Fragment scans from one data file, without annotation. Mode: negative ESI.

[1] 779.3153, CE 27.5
60.9920, Intensität 17
88.9870, Intensität 100
151.0760, Intensität 5
195.0661, Intensität 21

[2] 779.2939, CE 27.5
227.0350, Intensität 50
229.0506, Intensität 10
255.0302, Intensität 95
256.0354, Intensität 12
283.0253, Intensität 26
284.0331, Intensität 86
285.0407, Intensität 100
447.0940, Intensität 26
557.1679, Intensität 21
779.2930, Intensität 78

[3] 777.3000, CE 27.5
108.0208, Intensität 49
109.0289, Intensität 14
152.0109, Intensität 100
153.0184, Intensität 7
163.0396, Intensität 6
315.0729, Intensität 6
429.1047, Intensität 16
447.1154, Intensität 22
557.1893, Intensität 10
777.2990, Intensität 76

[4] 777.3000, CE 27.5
60.9920, Intensität 17
88.9870, Intensität 100
151.0759, Intensität 8
195.0661, Intensität 33
329.1765, Intensität 13
687.3038, Intensität 4

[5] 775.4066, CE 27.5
171.1022, Intensität 22
199.0976, Intensität 32
207.1025, Intensität 44
225.1137, Intensität 34
277.2180, Intensität 100
443.1926, Intensität 16
461.2045, Intensität 16
695.4026, Intensität 64
721.4203, Intensität 50
775.4006, Intensität 30

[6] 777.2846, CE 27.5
117.0338, Intensität 7
134.0367, Intensität 67
149.0603, Intensität 7
160.0163, Intensität 5
175.0397, Intensität 8
191.0558, Intensität 4
193.0504, Intensität 100
194.0538, Intensität 6
279.0880, Intensität 28
339.1091, Intensität 11

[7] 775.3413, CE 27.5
59.0127, Intensität 36
71.0127, Intensität 10
89.0234, Intensität 7
101.0234, Intensität 6
207.1025, Intensität 8
387.1670, Intensität 100
388.1701, Intensität 9

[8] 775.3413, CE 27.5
59.0127, Intensität 27
71.0127, Intensität 8
89.0234, Intensität 6
101.0235, Intensität 5
207.1025, Intensität 6
387.1670, Intensität 100
388.1704, Intensität 11

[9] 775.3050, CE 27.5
59.0126, Intensität 46
71.0127, Intensität 15
73.0284, Intensität 15
96.9591, Intensität 19
101.0235, Intensität 17
151.0759, Intensität 39
195.0661, Intensität 100
219.0663, Intensität 30
237.0770, Intensität 10
357.1199, Intensität 54

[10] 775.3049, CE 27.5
59.0126, Intensität 100
71.0127, Intensität 12
73.0283, Intensität 9
101.0234, Intensität 10
113.0236, Intensität 7
151.0759, Intensität 22
195.0660, Intensität 98
196.0695, Intensität 6
357.1197, Intensität 17
373.1873, Intensität 15

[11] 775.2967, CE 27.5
59.0126, Intensität 6
71.0127, Intensität 4
89.0234, Intensität 6
133.0288, Intensität 27
135.0445, Intensität 21
161.0239, Intensität 100
162.0273, Intensität 4
179.0346, Intensität 12
541.1939, Intensität 90
542.1974, Intensität 11

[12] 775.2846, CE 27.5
59.0127, Intensität 100
71.0127, Intensität 78
89.0234, Intensität 92
101.0235, Intensität 40
113.0236, Intensität 32
119.0342, Intensität 36
150.0317, Intensität 29
165.0552, Intensität 36
166.0267, Intensität 29
195.0661, Intensität 43

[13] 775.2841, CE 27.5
59.0126, Intensität 100
71.0127, Intensität 82
89.0234, Intensität 95
101.0235, Intensität 45
113.0236, Intensität 36
119.0342, Intensität 41
162.0318, Intensität 26
166.0267, Intensität 30
177.0190, Intensität 23
181.0503, Intensität 30

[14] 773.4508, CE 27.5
78.9580, Intensität 66
96.9687, Intensität 54
233.0950, Intensität 100
234.0984, Intensität 9

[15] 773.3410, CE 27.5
59.0126, Intensität 6
116.9277, Intensität 31
119.0495, Intensität 100
127.0759, Intensität 7
163.0397, Intensität 65
289.2183, Intensität 11
333.2078, Intensität 7
457.1362, Intensität 51
458.1408, Intensität 6
773.3406, Intensität 47

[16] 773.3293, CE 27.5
96.9592, Intensität 100

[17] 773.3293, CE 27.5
96.9592, Intensität 100

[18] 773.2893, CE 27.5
59.0126, Intensität 31
71.0127, Intensität 28
85.0285, Intensität 33
113.0236, Intensität 41
127.0757, Intensität 43
193.0352, Intensität 36
331.1922, Intensität 70
349.2029, Intensität 100
397.0997, Intensität 50
729.2990, Intensität 96

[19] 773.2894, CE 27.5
59.0126, Intensität 30
113.0235, Intensität 34
127.0757, Intensität 38
193.0348, Intensität 26
331.1921, Intensität 64
349.2027, Intensität 81
355.1044, Intensität 27
379.0887, Intensität 26
397.0995, Intensität 49
729.2990, Intensität 100

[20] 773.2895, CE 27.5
59.0126, Intensität 6
85.0284, Intensität 6
93.0336, Intensität 4
191.0558, Intensität 100
192.0592, Intensität 6
337.0937, Intensität 29

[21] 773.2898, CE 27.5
59.0127, Intensität 100
71.0127, Intensität 7
101.0235, Intensität 6
269.1037, Intensität 5
331.1771, Intensität 5
373.1873, Intensität 7

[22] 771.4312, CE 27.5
78.9580, Intensität 69
96.9687, Intensität 56
191.0559, Intensität 21
233.0950, Intensität 100
234.0983, Intensität 6
249.0902, Intensität 5
283.0259, Intensität 4
337.0935, Intensität 7

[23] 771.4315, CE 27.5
78.9580, Intensität 54
96.9687, Intensität 46
233.0950, Intensität 100
234.0984, Intensität 6

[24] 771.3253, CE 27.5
72.9920, Intensität 11
119.0495, Intensität 100
163.0396, Intensität 63
195.0660, Intensität 9
313.1818, Intensität 7
331.1923, Intensität 8
439.1257, Intensität 11
457.1363, Intensität 75
458.1394, Intensität 9
771.3243, Intensität 11

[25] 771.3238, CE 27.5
125.0237, Intensität 5
151.0759, Intensität 27
195.0661, Intensität 100
196.0694, Intensität 6
331.1924, Intensität 11
357.1201, Intensität 12
689.3192, Intensität 7

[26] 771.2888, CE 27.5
133.0288, Intensität 34
135.0445, Intensität 51
161.0239, Intensität 100
162.0273, Intensität 5
179.0346, Intensität 30
609.2565, Intensität 42
610.2601, Intensität 7
771.2886, Intensität 36

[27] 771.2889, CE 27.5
89.0234, Intensität 4
133.0288, Intensität 37
135.0445, Intensität 52
161.0239, Intensität 100
162.0273, Intensität 5
179.0346, Intensität 30
195.0661, Intensität 7
609.2565, Intensität 38
610.2601, Intensität 7
771.2887, Intensität 32

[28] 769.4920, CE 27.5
83.0492, Intensität 6
99.0442, Intensität 6
335.2235, Intensität 100
336.2269, Intensität 11

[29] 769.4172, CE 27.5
78.9579, Intensität 67
96.9687, Intensität 54
233.0950, Intensität 100
234.0984, Intensität 6

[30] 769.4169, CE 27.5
78.9580, Intensität 67
96.9687, Intensität 53
233.0951, Intensität 100
234.0985, Intensität 6

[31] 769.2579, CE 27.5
125.0237, Intensität 6
148.0524, Intensität 48
151.0759, Intensität 41
163.0760, Intensität 49
195.0661, Intensität 100
196.0693, Intensität 6
219.0663, Intensität 29
237.0771, Intensität 9
357.1199, Intensität 55
358.1230, Intensität 5

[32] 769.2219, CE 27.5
57.0334, Intensität 14
85.0284, Intensität 6
93.0336, Intensität 20
99.0442, Intensität 11
119.0494, Intensität 6
125.0237, Intensität 20
173.0450, Intensität 6
191.0559, Intensität 100
337.0935, Intensität 27
431.1201, Intensität 7

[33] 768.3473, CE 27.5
61.9872, Intensität 100
332.1956, Intensität 5

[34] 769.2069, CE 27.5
59.0127, Intensität 57
85.0285, Intensität 47
93.0336, Intensität 32
95.0129, Intensität 31
111.0080, Intensität 35
127.0394, Intensität 26
139.0031, Intensität 37
191.0560, Intensität 100
199.0247, Intensität 42
367.1040, Intensität 40

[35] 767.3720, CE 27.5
59.0126, Intensität 100
71.0127, Intensität 13
78.9579, Intensität 9
96.9686, Intensität 6
101.0234, Intensität 10
113.0235, Intensität 6
161.0450, Intensität 7
233.0950, Intensität 7
331.1767, Intensität 14
373.1875, Intensität 32

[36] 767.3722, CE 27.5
59.0126, Intensität 100
71.0127, Intensität 8
89.0234, Intensität 5
101.0235, Intensität 7
113.0237, Intensität 4
373.1875, Intensität 18

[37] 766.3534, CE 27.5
61.9872, Intensität 100

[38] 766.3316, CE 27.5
61.9872, Intensität 100
330.1801, Intensität 5

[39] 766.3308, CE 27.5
59.0126, Intensität 8
61.9872, Intensität 100
209.0819, Intensität 7
210.0852, Intensität 4
331.1923, Intensität 6
332.1956, Intensität 8
333.1984, Intensität 5

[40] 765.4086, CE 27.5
61.9872, Intensität 12
71.0491, Intensität 19
123.0808, Intensität 29
183.1388, Intensität 10
191.0711, Intensität 17
205.0868, Intensität 16
213.1495, Intensität 73
329.1765, Intensität 100
330.1799, Intensität 12
347.1871, Intensität 79

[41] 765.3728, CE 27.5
59.0127, Intensität 39
181.0504, Intensität 11
191.0711, Intensität 16
196.0741, Intensität 9
205.0869, Intensität 12
211.0975, Intensität 10
331.1923, Intensität 100
332.1957, Intensität 13
349.2028, Intensität 5

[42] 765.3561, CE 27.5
60.9919, Intensität 17
88.0030, Intensität 4
88.9870, Intensität 100
89.0234, Intensität 18

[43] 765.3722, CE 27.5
59.0126, Intensität 31
181.0502, Intensität 10
191.0711, Intensität 13
196.0738, Intensität 9
205.0868, Intensität 9
211.0975, Intensität 10
331.1922, Intensität 100
332.1956, Intensität 12
349.2029, Intensität 5

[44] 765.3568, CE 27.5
60.9920, Intensität 16
87.0078, Intensität 5
88.0030, Intensität 5
88.9871, Intensität 100
89.0234, Intensität 31

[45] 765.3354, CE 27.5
108.0208, Intensität 59
109.0289, Intensität 13
152.0109, Intensität 100
153.0180, Intensität 6
163.0396, Intensität 6
429.1046, Intensität 11
447.1153, Intensität 22
765.3353, Intensität 82

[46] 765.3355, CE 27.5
108.0208, Intensität 53
109.0290, Intensität 11
152.0110, Intensität 100
153.0176, Intensität 6
163.0394, Intensität 5
429.1047, Intensität 11
447.1153, Intensität 20
765.3353, Intensität 89

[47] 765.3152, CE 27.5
61.9872, Intensität 34
133.0288, Intensität 15
135.0445, Intensität 45
163.0395, Intensität 32
173.0451, Intensität 22
207.0297, Intensität 56
411.2184, Intensität 27
585.2716, Intensität 100
586.2753, Intensität 21
603.2824, Intensität 16

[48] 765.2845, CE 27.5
59.0126, Intensität 13
71.0127, Intensität 27
75.0076, Intensität 11
85.0289, Intensität 30
87.0077, Intensität 10
113.0236, Intensität 34
189.1282, Intensität 20
207.1389, Intensität 8
267.0727, Intensität 17
765.2835, Intensität 100

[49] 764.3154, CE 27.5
61.9872, Intensität 100
209.0818, Intensität 8

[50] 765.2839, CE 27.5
57.0334, Intensität 21
59.0126, Intensität 26
71.0127, Intensität 18
85.0284, Intensität 17
99.0442, Intensität 17
113.0236, Intensität 24
249.0620, Intensität 23
267.0727, Intensität 59
379.1618, Intensität 18
385.1148, Intensität 100

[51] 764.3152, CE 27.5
59.0126, Intensität 6
61.9872, Intensität 100
179.0346, Intensität 4
209.0819, Intensität 8
210.0852, Intensität 4

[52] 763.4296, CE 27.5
59.0127, Intensität 16
61.9872, Intensität 5
71.0128, Intensität 14
85.0285, Intensität 9
89.0234, Intensität 10
95.0130, Intensität 5
111.0079, Intensität 7
113.0238, Intensität 8
455.3530, Intensität 5
763.4294, Intensität 100

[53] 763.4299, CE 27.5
59.0127, Intensität 12
71.0127, Intensität 12
75.0077, Intensität 5
85.0284, Intensität 10
89.0234, Intensität 6
95.0128, Intensität 5
111.0080, Intensität 5
113.0236, Intensität 7
455.3550, Intensität 5
763.4293, Intensität 100

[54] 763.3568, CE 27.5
59.0127, Intensität 45
123.0808, Intensität 18
181.0503, Intensität 27
191.0710, Intensität 12
196.0739, Intensität 24
211.0976, Intensität 32
313.0362, Intensität 17
315.0516, Intensität 13
329.1765, Intensität 100
347.1871, Intensität 37

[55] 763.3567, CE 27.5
59.0126, Intensität 50
161.0239, Intensität 17
176.0475, Intensität 12
179.0346, Intensität 30
191.0711, Intensität 20
194.0582, Intensität 35
205.0869, Intensität 11
209.0819, Intensität 72
331.1922, Intensität 100
332.1956, Intensität 11

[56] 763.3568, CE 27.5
59.0127, Intensität 65
116.9278, Intensität 35
123.0809, Intensität 18
181.0505, Intensität 24
196.0740, Intensität 20
209.0820, Intensität 18
211.0981, Intensität 27
329.1765, Intensität 100
330.1800, Intensität 17
347.1875, Intensität 33

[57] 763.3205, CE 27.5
59.0127, Intensität 5
71.0127, Intensität 5
96.9593, Intensität 5
108.0208, Intensität 55
109.0290, Intensität 12
152.0109, Intensität 100
153.0187, Intensität 7
429.1046, Intensität 10
447.1154, Intensität 21
763.3195, Intensität 91

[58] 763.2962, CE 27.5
59.0126, Intensität 14
71.0127, Intensität 6
101.0234, Intensität 6
133.0288, Intensität 16
134.0371, Intensität 5
135.0445, Intensität 83
161.0239, Intensität 49
179.0346, Intensität 59
529.1935, Intensität 100
530.1971, Intensität 14

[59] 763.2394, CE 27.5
134.0367, Intensität 59
135.0446, Intensität 47
155.0346, Intensität 24
161.0239, Intensität 32
173.0451, Intensität 51
179.0347, Intensität 46
193.0504, Intensität 68
353.0888, Intensität 17
367.1043, Intensität 19
529.1363, Intensität 100

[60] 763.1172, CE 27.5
199.0400, Intensität 6
243.0300, Intensität 4
271.0254, Intensität 47
299.0203, Intensität 100
300.0247, Intensität 9

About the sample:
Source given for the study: Solidago canadensis
Mass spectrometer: Q Exactive
Dataset: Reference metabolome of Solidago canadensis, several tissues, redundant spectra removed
